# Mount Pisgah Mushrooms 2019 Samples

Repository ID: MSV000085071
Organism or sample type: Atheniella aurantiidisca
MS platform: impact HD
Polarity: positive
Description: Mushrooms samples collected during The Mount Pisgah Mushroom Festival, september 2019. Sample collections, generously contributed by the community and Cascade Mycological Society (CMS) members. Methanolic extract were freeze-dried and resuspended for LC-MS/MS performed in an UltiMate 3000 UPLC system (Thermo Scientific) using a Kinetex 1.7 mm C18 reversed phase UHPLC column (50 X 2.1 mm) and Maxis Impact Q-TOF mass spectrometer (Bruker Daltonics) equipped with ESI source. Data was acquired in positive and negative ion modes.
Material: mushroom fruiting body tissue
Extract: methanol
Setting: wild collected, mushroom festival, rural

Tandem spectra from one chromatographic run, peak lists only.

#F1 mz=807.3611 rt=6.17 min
135.0162 [27%] 146.9568 [8%] 184.0523 [10%] 247.0782 [87%] 248.0826 [12%] 359.1369 [100%] 360.1420 [19%] 361.1495 [7%] 471.1944 [58%] 472.1967 [15%] 575.5038 [6%] 583.2508 [27%] 584.2517 [10%] 620.4704 [6%] 621.4764 [5%] 695.3052 [15%] 696.3115 [9%] 744.4681 [4%] 803.5438 [5%] 804.5434 [6%] 805.5478 [6%] 807.3600 [59%]

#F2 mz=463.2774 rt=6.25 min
165.0682 [8%] 355.2147 [35%] 356.2189 [8%] 463.2770 [100%]

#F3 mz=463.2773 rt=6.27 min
95.0558 [2%] 147.0925 [2%] 165.0671 [4%] 177.0320 [2%] 355.2154 [39%] 356.2195 [9%] 461.3184 [4%] 463.2766 [100%]

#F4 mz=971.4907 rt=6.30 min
113.0316 [3%] 121.0733 [2%] 149.0713 [2%] 159.0946 [2%] 184.0539 [3%] 191.0885 [2%] 371.0960 [2%] 372.0906 [7%] 372.1524 [2%] 373.0958 [2%] 373.1227 [3%] 374.1607 [4%] 375.1288 [1%] 375.1636 [1%] 376.1066 [2%] 376.1590 [2%] 398.1053 [5%] 399.1053 [2%] 411.3222 [2%] 425.2148 [3%] 575.5035 [5%] 576.4996 [3%] 599.5025 [3%] 601.5146 [2%] 967.6384 [3%] 968.6168 [3%] 969.6618 [6%] 971.4899 [100%]

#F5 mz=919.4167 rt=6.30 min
113.0319 [5%] 135.0158 [23%] 247.0783 [71%] 248.0824 [10%] 322.1047 [4%] 324.0858 [4%] 359.1371 [100%] 360.1412 [17%] 459.3414 [5%] 471.1948 [63%] 472.1983 [14%] 575.5014 [12%] 583.2507 [42%] 584.2537 [13%] 695.3052 [19%] 696.3107 [6%] 807.3645 [12%] 808.3652 [5%] 917.5977 [7%] 917.6378 [6%] 919.4175 [63%]

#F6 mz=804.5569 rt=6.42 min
86.0651 [8%] 146.9576 [88%] 164.9705 [4%] 207.0347 [5%] 465.2338 [7%] 599.5042 [30%] 600.5079 [12%] 621.4863 [95%] 622.4899 [40%] 623.4929 [9%] 745.4819 [71%] 746.4858 [31%] 747.4884 [7%] 804.5569 [100%]

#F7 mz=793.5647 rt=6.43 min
146.9576 [9%] 184.0528 [100%] 185.0566 [6%] 621.4850 [11%] 622.4897 [6%] 745.4825 [15%] 746.4858 [5%] 782.5734 [23%] 783.5795 [13%]

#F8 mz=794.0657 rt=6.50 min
146.9579 [8%] 184.0526 [100%] 185.0559 [6%] 621.4880 [11%] 622.4878 [4%] 745.4780 [13%] 746.4824 [5%] 782.5744 [21%] 783.5761 [9%]

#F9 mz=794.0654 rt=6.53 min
146.9569 [9%] 184.0529 [100%] 185.0555 [5%] 599.5034 [4%] 621.4858 [12%] 622.4896 [6%] 745.4808 [14%] 746.4871 [6%] 782.5734 [21%] 783.5776 [10%]

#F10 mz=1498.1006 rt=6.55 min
184.0527 [92%] 185.0560 [6%] 782.5737 [100%] 783.5775 [47%] 784.5803 [13%]

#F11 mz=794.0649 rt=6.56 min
146.9576 [9%] 184.0528 [100%] 185.0558 [7%] 599.5060 [5%] 621.4866 [11%] 622.4910 [6%] 745.4798 [12%] 746.4858 [6%] 782.5735 [21%] 783.5779 [10%]

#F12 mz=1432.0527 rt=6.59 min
575.5027 [100%] 576.5060 [38%] 577.5084 [8%] 716.5245 [25%] 717.5294 [10%]

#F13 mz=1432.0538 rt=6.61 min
575.5026 [100%] 576.5059 [35%] 577.5099 [8%] 716.5249 [26%] 717.5290 [11%]

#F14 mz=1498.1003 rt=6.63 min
184.0530 [100%] 185.0567 [6%] 782.5740 [86%] 783.5780 [39%] 784.5817 [11%]

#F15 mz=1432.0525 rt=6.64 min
575.5028 [100%] 576.5063 [37%] 577.5096 [9%] 716.5250 [26%] 717.5284 [10%]

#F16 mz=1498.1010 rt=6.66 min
184.0527 [99%] 185.0564 [5%] 782.5735 [100%] 783.5771 [46%] 784.5798 [12%]

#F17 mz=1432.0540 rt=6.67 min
575.5026 [100%] 576.5059 [38%] 577.5101 [9%] 716.5247 [25%] 717.5283 [11%]

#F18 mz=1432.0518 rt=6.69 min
575.5033 [100%] 576.5061 [38%] 577.5094 [7%] 716.5252 [26%] 717.5291 [11%]

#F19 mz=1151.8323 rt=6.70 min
184.0528 [100%] 185.0567 [6%] 575.5024 [11%] 576.5057 [5%] 745.4806 [13%] 746.4833 [4%] 782.5745 [74%] 783.5754 [34%] 784.5779 [10%] 804.5577 [88%] 805.5624 [46%] 806.5637 [12%]

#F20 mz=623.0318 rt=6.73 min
289.9307 [5%] 331.9446 [6%] 349.9524 [4%] 351.9492 [5%] 373.9569 [4%] 393.9654 [12%] 413.9717 [8%] 415.9629 [6%] 455.9808 [12%] 457.9821 [6%] 475.9898 [15%] 477.9824 [19%] 478.9824 [4%] 540.0042 [71%] 541.0109 [6%] 558.0143 [21%] 623.0298 [100%]

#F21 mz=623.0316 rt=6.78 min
289.9315 [6%] 291.9242 [4%] 331.9417 [5%] 351.9560 [7%] 393.9634 [21%] 395.9608 [4%] 413.9716 [12%] 415.9651 [9%] 455.9825 [18%] 475.9869 [15%] 477.9839 [25%] 540.0032 [81%] 541.0043 [12%] 558.0138 [26%] 621.4442 [4%] 623.0309 [100%]

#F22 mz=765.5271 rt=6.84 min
95.0562 [7%] 120.9390 [27%] 123.0896 [6%] 163.1232 [4%] 163.9856 [72%] 184.0511 [21%] 240.2257 [5%] 263.2208 [4%] 264.2275 [6%] 269.2106 [5%] 439.2218 [6%] 575.5030 [28%] 576.5043 [71%] 577.5086 [100%] 578.5114 [16%] 601.5178 [33%] 602.5218 [10%] 621.4862 [4%] 623.5012 [49%] 624.5042 [15%] 627.5369 [12%] 628.5367 [4%] 721.4799 [24%] 722.4800 [8%] 723.4866 [4%] 762.5063 [5%] 762.6177 [6%] 765.5297 [14%]

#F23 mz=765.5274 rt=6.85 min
95.0555 [5%] 109.0715 [6%] 120.9392 [26%] 123.0892 [5%] 135.0910 [5%] 163.9861 [59%] 184.0535 [19%] 239.2199 [7%] 263.2219 [8%] 264.2261 [4%] 269.2104 [5%] 337.2659 [5%] 439.2175 [4%] 575.5007 [23%] 576.5054 [71%] 577.5079 [100%] 578.5111 [14%] 601.5163 [24%] 602.5222 [13%] 623.5018 [41%] 624.5056 [22%] 627.5372 [21%] 628.5403 [7%] 721.4778 [26%] 722.4810 [11%] 762.4955 [5%] 762.6209 [5%] 765.5323 [21%]

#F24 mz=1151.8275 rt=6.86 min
184.0527 [100%] 185.0546 [4%] 575.5042 [5%] 745.4835 [11%] 782.5723 [76%] 783.5761 [37%] 784.5782 [10%] 804.5548 [100%] 805.5592 [41%] 806.5600 [14%]

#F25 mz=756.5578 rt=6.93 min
184.0525 [100%] 185.0555 [6%] 575.5023 [41%] 576.5060 [12%] 756.5556 [7%]

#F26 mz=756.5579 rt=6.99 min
184.0525 [100%] 185.0557 [7%] 575.5020 [49%] 576.5045 [14%] 756.5583 [8%]

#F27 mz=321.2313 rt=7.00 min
95.0553 [4%] 109.0359 [13%] 119.0566 [5%] 123.0536 [37%] 124.0598 [4%] 135.0552 [8%] 177.1055 [4%] 179.1217 [100%] 265.1679 [13%] 303.2223 [5%] 321.2316 [17%]

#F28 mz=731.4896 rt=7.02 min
121.0738 [4%] 137.1095 [4%] 140.9914 [5%] 184.0526 [68%] 185.0571 [4%] 239.2202 [8%] 325.2041 [8%] 337.2650 [6%] 443.2326 [15%] 575.5031 [100%] 576.5056 [38%] 577.5031 [5%] 619.4682 [4%] 635.4675 [13%] 728.5107 [4%] 729.4766 [6%] 729.5363 [5%] 731.4869 [7%]

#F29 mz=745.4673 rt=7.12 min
140.9913 [14%] 184.0519 [5%] 265.2365 [5%] 306.2656 [5%] 325.2027 [50%] 326.2066 [11%] 341.1990 [5%] 343.2146 [5%] 415.2026 [19%] 416.2056 [5%] 425.2239 [5%] 443.2341 [81%] 444.2386 [22%] 575.5012 [6%] 601.5175 [100%] 602.5209 [48%] 603.5257 [11%] 689.4084 [5%] 717.4355 [36%] 718.4407 [18%] 719.4417 [4%] 745.4667 [70%]

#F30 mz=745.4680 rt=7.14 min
140.9912 [6%] 184.0532 [7%] 263.2229 [5%] 265.2370 [4%] 325.2021 [12%] 443.2340 [12%] 575.5004 [9%] 601.5182 [100%] 602.5206 [51%] 603.5256 [11%] 717.4358 [8%] 745.4690 [12%]
